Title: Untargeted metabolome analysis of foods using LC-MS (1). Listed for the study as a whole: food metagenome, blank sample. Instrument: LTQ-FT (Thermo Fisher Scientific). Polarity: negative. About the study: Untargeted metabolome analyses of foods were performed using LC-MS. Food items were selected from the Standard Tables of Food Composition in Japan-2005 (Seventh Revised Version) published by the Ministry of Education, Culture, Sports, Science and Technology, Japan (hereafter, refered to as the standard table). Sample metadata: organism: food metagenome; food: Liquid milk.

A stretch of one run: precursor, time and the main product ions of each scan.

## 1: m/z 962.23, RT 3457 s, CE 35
dominant (20-100%)	897.9937

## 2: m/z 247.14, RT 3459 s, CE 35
dominant (20-100%)	229.1752
minor (0-5%)	231.1487

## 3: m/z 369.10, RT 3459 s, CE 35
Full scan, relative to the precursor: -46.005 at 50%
dominant (20-100%)	323.2045
intermediate (5-20%)	350.7729
minor (0-5%)	309.3094 313.0576 324.9934 333.2545 333.8716 337.2488 341.1459 353.1290

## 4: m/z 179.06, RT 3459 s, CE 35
dominant (20-100%)	88.9659 112.9145 135.0155 142.8964 148.9307 150.9449 160.8983
intermediate (5-20%)	96.9295 118.9200 131.0167

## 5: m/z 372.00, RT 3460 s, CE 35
dominant (20-100%)	336.1335 353.2902
intermediate (5-20%)	325.3417 354.1900
minor (0-5%)	277.1979 283.2727 295.3425 327.3400 335.1448 362.4436

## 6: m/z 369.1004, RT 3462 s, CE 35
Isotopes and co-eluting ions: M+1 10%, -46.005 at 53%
dominant (20-100%)	323.1761
intermediate (5-20%)	152.9819 350.9657
minor (0-5%)	242.1241 267.2225 275.0903 288.2537 324.9399 333.0530 333.9846

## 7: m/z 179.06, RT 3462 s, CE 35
dominant (20-100%)	88.8980 119.0113 135.0008 143.0028 161.1160
intermediate (5-20%)	70.8947 100.9560 131.0177 136.8510 164.2117

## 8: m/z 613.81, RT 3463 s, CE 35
dominant (20-100%)	469.4830 488.8849 513.1990 517.0635 534.2776 559.1087 567.3162 568.1616 574.0560 596.1356

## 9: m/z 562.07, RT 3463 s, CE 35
dominant (20-100%)	515.4219 524.2763 526.0818 543.5203 544.2396
intermediate (5-20%)	186.8976 499.1285 503.3425 521.3642 523.3874

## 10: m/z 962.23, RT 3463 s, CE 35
dominant (20-100%)	899.9585 915.8006 942.9378 943.6802 952.7709
intermediate (5-20%)	829.9645 918.0562

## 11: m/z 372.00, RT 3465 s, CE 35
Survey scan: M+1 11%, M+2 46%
dominant (20-100%)	336.1667 353.2966
intermediate (5-20%)	354.1889
minor (0-5%)	277.2581 283.8982 311.1801 325.2732 326.0993 334.1476 337.2229

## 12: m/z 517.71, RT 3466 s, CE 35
dominant (20-100%)	454.2043 481.4127 482.3178
intermediate (5-20%)	425.3904 446.1138 471.1047 471.7642 474.4064 483.2656 499.6064

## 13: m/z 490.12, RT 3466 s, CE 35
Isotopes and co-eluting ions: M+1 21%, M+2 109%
dominant (20-100%)	454.2954
minor (0-5%)	386.8186 415.4172 416.4976 441.8997 444.2249 455.2735 457.5336 472.4722 473.0874

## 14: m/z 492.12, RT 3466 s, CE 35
dominant (20-100%)	445.4596 454.2484 455.4662 456.3441
intermediate (5-20%)	432.1551 446.3672 447.7713 449.2815 473.7561 474.3605

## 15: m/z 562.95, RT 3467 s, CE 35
dominant (20-100%)	363.9937 449.0743 466.4213 487.0916 510.5449 516.3712 516.9874 526.0461 526.8781 544.4636

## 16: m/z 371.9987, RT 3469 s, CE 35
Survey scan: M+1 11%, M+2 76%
dominant (20-100%)	336.1570 353.2699
intermediate (5-20%)	334.0350 354.1997
minor (0-5%)	278.2249 325.3188 335.0030 355.1469 357.1203

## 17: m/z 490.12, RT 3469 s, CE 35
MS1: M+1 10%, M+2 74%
dominant (20-100%)	454.2109
intermediate (5-20%)	418.0413 444.1648
minor (0-5%)	376.1519 385.0883 399.9300 408.1864 446.8432 462.8676 472.0514

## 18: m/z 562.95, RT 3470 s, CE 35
dominant (20-100%)	309.0968 435.1927 466.4315 472.0236 479.4704 516.8297 525.0518 527.2018 533.4486 544.4982

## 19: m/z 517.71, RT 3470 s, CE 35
dominant (20-100%)	454.4902 471.3787 481.3488 482.1776 500.0266
intermediate (5-20%)	399.2275 419.2111 444.1041 445.0787 472.3799

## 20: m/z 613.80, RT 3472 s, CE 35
dominant (20-100%)	385.1156 415.3140 527.3347 529.1965 567.3022 567.9055
intermediate (5-20%)	549.1770 595.3265 595.9572 596.9725

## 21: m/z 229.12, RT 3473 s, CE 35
dominant (20-100%)	92.9081 169.0211 185.0704 211.0429 213.1544
intermediate (5-20%)	74.9339 167.1702 183.1247 192.9541 201.0722

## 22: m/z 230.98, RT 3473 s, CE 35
dominant (20-100%)	194.8869 213.0296 215.0654
intermediate (5-20%)	116.9605 162.9362 169.2073 184.9337 186.2083 186.8598 212.1430

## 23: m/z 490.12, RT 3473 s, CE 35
dominant (20-100%)	454.2988
intermediate (5-20%)	452.3759 453.4861 472.4679
minor (0-5%)	247.2264 267.2252 394.4039 395.3603 444.2737 481.0816

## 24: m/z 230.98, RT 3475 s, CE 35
dominant (20-100%)	213.1067
intermediate (5-20%)	168.9746 184.8926 186.1252 187.0814 203.0137 214.2359 215.0739
minor (0-5%)	200.1623 200.9820

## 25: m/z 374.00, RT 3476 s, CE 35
dominant (20-100%)	336.0494 338.0890 355.2919
intermediate (5-20%)	301.2066 310.9586 328.3467 329.9255 336.9292 356.2998 357.2309

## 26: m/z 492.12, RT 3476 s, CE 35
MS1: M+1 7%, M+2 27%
dominant (20-100%)	445.4180 454.2563 456.2882
intermediate (5-20%)	446.4973 455.1740 473.7764
minor (0-5%)	305.0056 307.2861 436.4565 457.1230

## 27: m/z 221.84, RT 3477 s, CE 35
dominant (20-100%)	112.9538 119.1535 131.0677 148.9240 177.2151 178.0029 184.8159 193.0789 204.8018 206.1377

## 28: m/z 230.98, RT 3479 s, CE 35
dominant (20-100%)	194.8337 213.1419 214.2413
intermediate (5-20%)	116.9947 130.8676 187.1662 202.0451 203.0032 212.1846 215.1572

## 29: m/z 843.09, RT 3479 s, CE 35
dominant (20-100%)	477.1829 586.3865 717.9932 724.8892 740.9273 784.8632 796.4756 807.1561 824.4610 825.0701

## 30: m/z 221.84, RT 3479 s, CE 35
dominant (20-100%)	203.8016
intermediate (5-20%)	84.8960 131.0260 148.8716 159.1603 164.0724 193.0651 206.0844
minor (0-5%)	70.8998 161.0436

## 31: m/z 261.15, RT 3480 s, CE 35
dominant (20-100%)	243.1138
minor (0-5%)	215.0775 216.9056 224.9679 243.9651 245.2520

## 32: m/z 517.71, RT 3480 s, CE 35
dominant (20-100%)	480.0142 481.0258 482.1912 499.4451
intermediate (5-20%)	429.8799 454.3930 457.0496 471.1519 474.3432 508.2830

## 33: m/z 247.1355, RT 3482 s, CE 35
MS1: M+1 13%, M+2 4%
dominant (20-100%)	229.1206
minor (0-5%)	231.2237

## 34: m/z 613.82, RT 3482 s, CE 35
dominant (20-100%)	197.1521 264.9473 313.1797 342.7560 495.4809 575.9591 578.1788 595.1943 599.7543 604.9984

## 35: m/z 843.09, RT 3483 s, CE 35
dominant (20-100%)	371.4257 571.2623 605.4892 657.7925 716.1451 782.2910 819.3132 821.3087 825.7482 833.7876

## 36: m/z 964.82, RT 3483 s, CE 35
dominant (20-100%)	635.4764 796.2319 916.0716 946.1599 955.7222

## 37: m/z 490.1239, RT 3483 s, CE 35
dominant (20-100%)	445.2827 454.2234 455.5493 456.3018
intermediate (5-20%)	364.1418 406.9699 446.4020 457.1793 474.1562 475.0494

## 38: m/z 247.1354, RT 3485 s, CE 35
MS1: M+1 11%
dominant (20-100%)	229.1166
minor (0-5%)	231.0137

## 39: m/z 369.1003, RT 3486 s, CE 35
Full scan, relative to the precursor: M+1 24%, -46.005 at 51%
dominant (20-100%)	171.1803 323.1106
intermediate (5-20%)	333.2980 350.7041
minor (0-5%)	172.2020 214.2564 275.1132 292.9441 325.1724 340.8528

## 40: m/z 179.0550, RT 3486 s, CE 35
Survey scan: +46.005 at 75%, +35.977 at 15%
dominant (20-100%)	88.9877 135.0427 142.9277 151.0836 160.9071
intermediate (5-20%)	113.0260 119.0091 135.8319 148.9530 149.9385

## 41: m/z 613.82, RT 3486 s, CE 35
dominant (20-100%)	286.9263 357.1365 399.0343 439.3886 498.2783 567.2422 584.2736 595.2910 596.2369 604.7824

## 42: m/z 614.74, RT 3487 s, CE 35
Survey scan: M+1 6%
dominant (20-100%)	476.8842 546.1313 552.9431 559.0989 568.4249 570.7133 577.2703 578.1879 587.0041 597.0230

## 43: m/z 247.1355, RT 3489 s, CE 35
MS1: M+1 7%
dominant (20-100%)	229.1178
minor (0-5%)	231.1359

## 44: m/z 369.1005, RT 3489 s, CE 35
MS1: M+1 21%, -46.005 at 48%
dominant (20-100%)	171.1508 323.1550
intermediate (5-20%)	351.2461
minor (0-5%)	172.1008 223.2207 285.0349 309.2494 324.9800 333.2509 349.9479

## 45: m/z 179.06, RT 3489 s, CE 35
dominant (20-100%)	89.0211 134.8826 142.8454 149.0836 150.9814 160.9435
intermediate (5-20%)	94.0666 101.0137 112.8713 122.0767

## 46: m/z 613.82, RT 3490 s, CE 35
dominant (20-100%)	253.1579 369.2618 406.1343 466.4253 511.4343 520.7936 569.9354 577.3224 590.4407 595.0749

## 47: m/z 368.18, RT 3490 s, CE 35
dominant (20-100%)	171.1512 350.1220
intermediate (5-20%)	214.0820 300.3571 322.1985 330.9120 333.1324 352.8109
minor (0-5%)	195.9701 325.0838

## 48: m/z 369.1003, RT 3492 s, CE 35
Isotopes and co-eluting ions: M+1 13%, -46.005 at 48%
dominant (20-100%)	171.1693 323.1456
intermediate (5-20%)	350.3484 351.3020
minor (0-5%)	172.0612 275.0645 309.1347 325.2186 333.1690 353.2061

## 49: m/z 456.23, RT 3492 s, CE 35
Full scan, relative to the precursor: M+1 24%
dominant (20-100%)	396.1674
intermediate (5-20%)	202.9678 410.1358 420.0351
minor (0-5%)	367.1456 421.3488 428.3523 436.1658 437.3857 438.4659

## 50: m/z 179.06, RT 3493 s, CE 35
dominant (20-100%)	88.9523 135.0250 143.0559 148.9326 151.1434 161.0128
intermediate (5-20%)	104.9412 107.1055 123.0536 137.1831

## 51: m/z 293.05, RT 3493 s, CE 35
dominant (20-100%)	213.0897
intermediate (5-20%)	214.1068 229.1562 275.1319
minor (0-5%)	130.9490 185.9910 202.9991 247.0448 249.1205 257.8892

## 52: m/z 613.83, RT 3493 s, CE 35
dominant (20-100%)	429.5037 517.1684 546.3091 564.5416 567.1556 570.0648 571.1574 577.1965 583.8325 595.2767

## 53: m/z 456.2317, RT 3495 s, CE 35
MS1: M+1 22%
dominant (20-100%)	396.2230
intermediate (5-20%)	420.2884
minor (0-5%)	171.0675 202.8450 361.1209 411.1660 419.4406 437.9280 439.0025 441.2653

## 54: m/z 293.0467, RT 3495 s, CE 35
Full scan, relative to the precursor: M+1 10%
dominant (20-100%)	213.0557
intermediate (5-20%)	214.1301 274.8451
minor (0-5%)	186.0718 221.2172 229.0517 247.1689 249.0433 251.1646 257.8947

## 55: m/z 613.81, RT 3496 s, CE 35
dominant (20-100%)	439.1189 465.5085 513.2031 530.0436 568.1501 577.2094 578.2336 585.2085 595.3338 596.1371

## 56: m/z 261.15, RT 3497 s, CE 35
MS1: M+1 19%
dominant (20-100%)	243.1300
minor (0-5%)	215.0201 216.8537 244.0318 245.1976

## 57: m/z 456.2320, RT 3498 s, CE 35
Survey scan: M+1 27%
dominant (20-100%)	396.2735
intermediate (5-20%)	420.1161
minor (0-5%)	170.8656 309.9763 365.1516 387.8924 411.1330 413.1668 418.1123 437.4609

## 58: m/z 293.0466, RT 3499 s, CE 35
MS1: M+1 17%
dominant (20-100%)	213.1543
minor (0-5%)	214.2100 229.1306 249.0033 257.8963 274.9331

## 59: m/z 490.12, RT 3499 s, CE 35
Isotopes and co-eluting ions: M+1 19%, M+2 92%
dominant (20-100%)	454.2305
intermediate (5-20%)	393.7055 455.2754 471.6945
minor (0-5%)	315.0209 404.9451 443.5400 444.3246 446.9115 452.4715

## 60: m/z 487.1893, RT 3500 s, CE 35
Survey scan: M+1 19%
dominant (20-100%)	152.9439 171.1548 241.0406 307.2008 315.1848
intermediate (5-20%)	371.2917 441.2710 449.2427 451.0958 469.0040

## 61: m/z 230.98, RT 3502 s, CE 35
dominant (20-100%)	116.9065 171.0835 187.0695 189.0799 194.9905 199.1407 203.0195 213.0479 214.9793
intermediate (5-20%)	100.9183

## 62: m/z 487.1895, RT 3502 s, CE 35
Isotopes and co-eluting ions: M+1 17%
dominant (20-100%)	153.0180 171.1326 240.9774 307.2524 315.1591
intermediate (5-20%)	223.1572 391.0398 443.8482 452.2047 468.7339

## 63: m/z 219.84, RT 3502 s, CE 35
dominant (20-100%)	201.0123 201.8961
intermediate (5-20%)	175.1649
minor (0-5%)	125.8885 131.0002 145.1620 182.8377 183.8293 202.9505 204.2301

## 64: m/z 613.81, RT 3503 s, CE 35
dominant (20-100%)	293.3522 413.4631 467.7534 509.4570 529.2795 567.0448 570.2233 578.1406 594.9934 596.0422

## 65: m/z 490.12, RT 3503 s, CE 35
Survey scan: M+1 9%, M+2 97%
dominant (20-100%)	454.1904
intermediate (5-20%)	417.1213 453.3298
minor (0-5%)	443.2084 444.3387 452.3527 455.2012 469.3264 471.9955 481.3797

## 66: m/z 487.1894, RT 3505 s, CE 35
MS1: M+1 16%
dominant (20-100%)	152.9854 171.1140 241.0290 307.1445 315.2029
intermediate (5-20%)	222.9283 395.3492 468.7262
minor (0-5%)	380.2333 441.4774

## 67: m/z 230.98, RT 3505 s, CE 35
dominant (20-100%)	184.8931 194.8631 213.1722
intermediate (5-20%)	133.0183 147.0741 153.1425 166.9452 193.0533 203.1472
minor (0-5%)	199.2322

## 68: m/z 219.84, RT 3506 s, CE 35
dominant (20-100%)	201.7908
intermediate (5-20%)	175.0494
minor (0-5%)	106.8993 128.8887 135.1447 176.0112 182.9985 189.1540 191.8081 203.0322

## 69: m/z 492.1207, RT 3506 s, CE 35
dominant (20-100%)	454.1679 455.2511 456.3091
intermediate (5-20%)	445.4962 446.3452
minor (0-5%)	325.1830 432.9930 447.2891 448.2021 473.3865

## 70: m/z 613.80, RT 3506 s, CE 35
dominant (20-100%)	421.4823 569.2438 593.3886 595.3533
intermediate (5-20%)	261.9832 337.1030 427.1033 497.4033 529.2326 604.5164

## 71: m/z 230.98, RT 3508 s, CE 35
dominant (20-100%)	116.9519 185.0651 187.1261 195.0681 213.0937
intermediate (5-20%)	97.0564 125.0501 169.1048 170.8435 202.9440

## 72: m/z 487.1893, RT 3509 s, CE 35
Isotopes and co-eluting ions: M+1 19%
dominant (20-100%)	153.0233 171.1302 241.0411 307.1050 315.1428 316.1490 450.2109
intermediate (5-20%)	222.9502 308.2690 343.1667

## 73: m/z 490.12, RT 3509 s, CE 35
dominant (20-100%)	454.1658
intermediate (5-20%)	309.0144 432.2350 443.4699 455.3226
minor (0-5%)	242.8599 416.7195 444.6873 452.2726 471.3415

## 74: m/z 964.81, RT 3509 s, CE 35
dominant (20-100%)	904.8609 915.9916 921.6220 927.2122 929.1472 946.4885
intermediate (5-20%)	906.2181 947.1723

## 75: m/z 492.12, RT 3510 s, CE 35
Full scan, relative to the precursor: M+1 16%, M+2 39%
dominant (20-100%)	445.2892 454.2136 456.1994
intermediate (5-20%)	429.6674 446.2878 455.2662
minor (0-5%)	384.3227 417.9592 419.9712 447.0863

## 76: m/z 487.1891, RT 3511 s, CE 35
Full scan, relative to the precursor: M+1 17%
dominant (20-100%)	152.9309 171.0306 172.2104 241.0497 307.1423 308.0861 315.2232 316.1126 450.2915 452.1966

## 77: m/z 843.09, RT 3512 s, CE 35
dominant (20-100%)	463.4717 543.0360 614.4230 693.7866 695.1529 775.3275 784.9433 799.0344 812.5361 824.7730

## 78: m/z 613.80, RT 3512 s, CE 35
dominant (20-100%)	238.9645 417.1729 529.8987 533.1246 559.3999 569.8694 575.1231 577.3997 578.3242 595.8196

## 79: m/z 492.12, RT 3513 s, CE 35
dominant (20-100%)	445.3824 454.2360 456.1535
intermediate (5-20%)	446.3404 473.5698
minor (0-5%)	389.8435 396.8039 431.2600 474.5296 476.8929

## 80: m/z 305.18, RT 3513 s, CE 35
dominant (20-100%)	287.1792
intermediate (5-20%)	227.2781 243.2717 269.1960 270.0472
minor (0-5%)	191.1859 241.2210 259.0777 261.1760 271.1187

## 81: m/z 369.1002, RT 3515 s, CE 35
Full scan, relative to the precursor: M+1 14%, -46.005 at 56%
dominant (20-100%)	323.2020
intermediate (5-20%)	351.0974
minor (0-5%)	189.1875 229.1967 275.1416 283.0850 324.7694 332.9818 353.1688 354.0287

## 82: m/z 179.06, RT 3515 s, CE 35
dominant (20-100%)	119.0319 142.8952 151.0435 163.9283
intermediate (5-20%)	71.0332 107.0681 113.0605 120.9099 134.9370 160.9144

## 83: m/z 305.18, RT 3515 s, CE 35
dominant (20-100%)	287.2947
intermediate (5-20%)	243.1649 261.0458 269.1756
minor (0-5%)	175.0865 214.9730 227.1409 259.1264 268.0592 285.2499

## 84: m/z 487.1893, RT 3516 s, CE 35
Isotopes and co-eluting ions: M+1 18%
dominant (20-100%)	152.9854 171.0351 241.0894 307.1964 315.0764 450.2220 451.8995
intermediate (5-20%)	223.0692 316.2371 442.1904

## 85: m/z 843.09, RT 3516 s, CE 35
dominant (20-100%)	559.0027 619.0498 680.2488 758.5546 779.4916 832.9736
intermediate (5-20%)	454.4462

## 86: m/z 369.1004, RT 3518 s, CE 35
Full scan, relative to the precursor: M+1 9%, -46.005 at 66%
dominant (20-100%)	323.2479 351.3091
minor (0-5%)	325.3319 333.1365 349.1086

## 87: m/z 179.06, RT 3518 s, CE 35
dominant (20-100%)	88.9508 134.9625 142.8872 163.9718
intermediate (5-20%)	113.0069 125.0678 131.1059 151.1193 161.1289
minor (0-5%)	66.9927

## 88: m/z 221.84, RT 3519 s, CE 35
dominant (20-100%)	177.1533 178.0284 203.7652
intermediate (5-20%)	130.8803 149.0420 205.1288
minor (0-5%)	95.0515 159.1202 173.0767 205.9815

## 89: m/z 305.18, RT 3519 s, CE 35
dominant (20-100%)	287.1512
intermediate (5-20%)	227.2046 243.1632
minor (0-5%)	174.9393 245.2771 259.0500 261.2192 269.2706 271.3085 276.9688

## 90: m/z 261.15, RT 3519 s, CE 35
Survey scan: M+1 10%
dominant (20-100%)	243.1477
minor (0-5%)	215.0212 217.0104 224.9749 245.0823

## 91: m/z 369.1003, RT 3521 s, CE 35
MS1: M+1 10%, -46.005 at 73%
dominant (20-100%)	323.1111
intermediate (5-20%)	350.6848 351.3727
minor (0-5%)	215.1403 275.2534 325.3089 333.0125 334.1894 352.0873 353.2109

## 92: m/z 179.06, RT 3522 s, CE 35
dominant (20-100%)	134.8991 143.0514 161.0081 164.0833
intermediate (5-20%)	88.9165
minor (0-5%)	71.0866 106.0066 122.8471 151.2001 159.0952

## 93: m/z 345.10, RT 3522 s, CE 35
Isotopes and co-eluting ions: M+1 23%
dominant (20-100%)	265.1746
intermediate (5-20%)	327.3175
minor (0-5%)	240.9076 245.2206 247.2109 267.1857 283.1607 299.2782 301.1660 309.1904

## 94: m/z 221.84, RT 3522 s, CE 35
dominant (20-100%)	177.1164 177.9631 203.2410 203.9380
intermediate (5-20%)	73.8781 149.0134
minor (0-5%)	98.9436 166.9949 183.0329 205.2303

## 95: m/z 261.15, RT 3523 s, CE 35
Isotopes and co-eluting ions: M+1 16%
dominant (20-100%)	243.1404
minor (0-5%)	217.1031 243.8098 245.1619 246.9754

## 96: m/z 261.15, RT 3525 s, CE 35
dominant (20-100%)	243.1297
minor (0-5%)	179.0304 181.1019 214.9617 216.9793 224.9027 245.0961

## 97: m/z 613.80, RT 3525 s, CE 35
dominant (20-100%)	424.4135 529.3730 540.2520 554.1114 569.4198 582.2363 593.0793 595.3508 596.1071 606.1774

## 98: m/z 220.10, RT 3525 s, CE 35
dominant (20-100%)	176.0363
intermediate (5-20%)	201.8990
minor (0-5%)	119.1047 174.0897 184.9043 202.9094

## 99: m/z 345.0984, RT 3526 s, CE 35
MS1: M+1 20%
dominant (20-100%)	265.2277 327.1455
intermediate (5-20%)	299.0485 300.8235
minor (0-5%)	210.7944 263.1976 266.1757 283.3010 302.9256 309.2470

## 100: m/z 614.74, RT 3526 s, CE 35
dominant (20-100%)	274.9426 325.1151 555.4544 567.8607 571.2570 585.0682 596.2186 596.9395 599.2108 612.6501
